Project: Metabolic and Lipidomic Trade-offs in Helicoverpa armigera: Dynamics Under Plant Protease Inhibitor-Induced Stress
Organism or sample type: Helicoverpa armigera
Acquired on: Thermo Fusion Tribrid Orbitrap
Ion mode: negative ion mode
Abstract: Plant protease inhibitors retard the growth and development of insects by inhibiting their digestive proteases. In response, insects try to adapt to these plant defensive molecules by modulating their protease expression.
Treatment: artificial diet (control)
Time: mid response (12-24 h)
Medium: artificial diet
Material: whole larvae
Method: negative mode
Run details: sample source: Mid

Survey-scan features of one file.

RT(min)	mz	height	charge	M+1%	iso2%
10.08	1105.4698	1.7e4	-	-	-
10.08	1019.5101	1.5e4	1	64	-
10.08	551.4437	9.9e3	-	-	-
10.08	763.4544	8.6e3	-	-	-
10.11	881.4786	5.6e4	1	41	15
10.11	675.5326	3.7e4	1	46	-
10.11	731.5201	2.1e4	-	-	-
10.11	669.4515	1.9e4	1	46	-
10.11	1017.4539	1.7e4	-	-	-
10.11	823.4201	1.2e4	-	-	-
10.11	803.4629	1.2e4	-	-	-
10.11	792.4809	1.1e4	-	-	-
10.11	890.4392	1.0e4	-	-	-
10.11	871.4495	8.7e3	-	-	-
10.11	609.4288	8.5e3	-	-	-
10.14	731.5360	7.3e4	1	50	-
10.14	1191.7719	4.6e4	1	68	25
10.14	633.4992	4.3e4	1	40	-
10.14	754.4652	3.6e4	1	49	-
10.14	949.4659	3.1e4	1	30	-
10.14	757.5371	2.7e4	-	-	-
10.14	679.5164	1.9e4	1	40	-
10.14	577.5113	1.9e4	-	-	-
10.14	846.5882	1.8e4	1	50	-
10.14	985.4817	1.8e4	1	65	33
10.14	528.4640	1.3e4	-	-	-
10.14	1085.4411	1.0e4	-	-	-
10.14	965.5090	1.0e4	-	-	-
10.14	961.6061	9.2e3	-	-	-
10.17	1063.4977	7.4e4	1	50	17
10.17	781.4476	5.6e4	1	41	13
10.17	829.5335	5.2e4	1	44	-
10.17	1131.4852	5.0e4	1	53	-
10.17	849.4354	2.9e4	1	53	-
10.17	635.4431	2.7e4	1	54	-
10.17	897.5210	2.5e4	1	52	-
10.17	811.5144	2.4e4	-	-	-
10.17	742.5040	2.4e4	1	38	-
10.17	917.4941	1.9e4	1	70	-
10.17	889.5307	1.9e4	1	68	-
10.17	917.4227	1.9e4	1	39	-
10.17	886.5536	1.8e4	-	-	-
10.17	822.4531	1.6e4	1	55	-
10.17	703.4310	1.5e4	1	41	-
10.17	597.3837	1.5e4	1	51	-
10.17	771.4186	1.3e4	-	-	-
10.17	616.4610	1.2e4	-	-	-
10.17	948.5214	1.1e4	-	-	-
10.17	751.5162	1.0e4	-	-	-
10.17	839.4060	8.6e3	-	-	-
10.20	748.5140	5.9e4	1	40	16
10.20	756.5195	5.0e4	-	-	-
10.20	742.5410	4.4e4	1	50	-
10.20	826.4873	1.8e4	1	63	-
10.20	1199.4725	1.7e4	-	-	-
10.20	839.5068	1.6e4	-	-	-
10.20	257.0520	1.2e4	-	-	-
10.20	468.8972	1.0e4	-	-	-
10.23	768.5200	2.5e4	1	42	-
10.23	880.5336	2.0e4	1	44	-
10.23	827.5330	1.6e4	-	-	-
10.23	1053.4683	1.1e4	1	54	-
10.23	753.5194	1.1e4	-	-	-
10.23	577.4502	8.4e3	-	-	-
10.26	910.5051	7.0e4	1	55	-
10.26	588.8983	5.9e4	-	-	-
10.26	978.4925	3.9e4	-	-	-
10.26	442.8944	3.5e4	-	-	-
10.26	510.8818	2.9e4	-	-	-
10.26	720.4990	2.8e4	1	60	-
10.26	656.8861	2.7e4	-	-	-
10.26	645.4539	2.5e4	-	-	-
10.26	341.1091	2.4e4	-	-	-
10.26	1046.4797	2.4e4	-	-	-
10.26	578.8683	2.2e4	-	-	-
10.26	299.0989	1.7e4	-	-	-
10.26	554.4784	1.6e4	-	-	-
10.26	764.5002	1.5e4	-	-	-
10.26	724.8736	1.4e4	-	-	-
10.26	870.5508	1.3e4	-	-	-
10.26	598.5055	1.2e4	-	-	-
10.26	539.4689	1.2e4	-	-	-
10.26	842.4741	1.1e4	-	-	-
10.26	646.8569	1.1e4	-	-	-
10.26	437.3253	1.1e4	-	-	-
10.26	985.4099	1.1e4	-	-	-
10.26	714.8452	9.1e3	-	-	-
10.26	891.4069	8.9e3	-	-	-
10.26	603.5010	8.1e3	-	-	-
10.29	387.1146	6.2e4	-	-	-
10.29	782.5352	5.8e4	1	54	-
10.29	808.5159	5.5e4	-	-	-
10.29	721.5529	5.5e4	1	42	-
10.29	915.5230	3.2e4	1	45	-
10.29	810.5290	2.3e4	1	43	-
10.29	614.5012	2.1e4	-	-	-
10.29	597.4751	1.6e4	-	-	-
10.29	345.1044	1.1e4	-	-	-
10.29	830.5925	1.0e4	-	-	-
10.29	677.4140	9.5e3	-	-	-
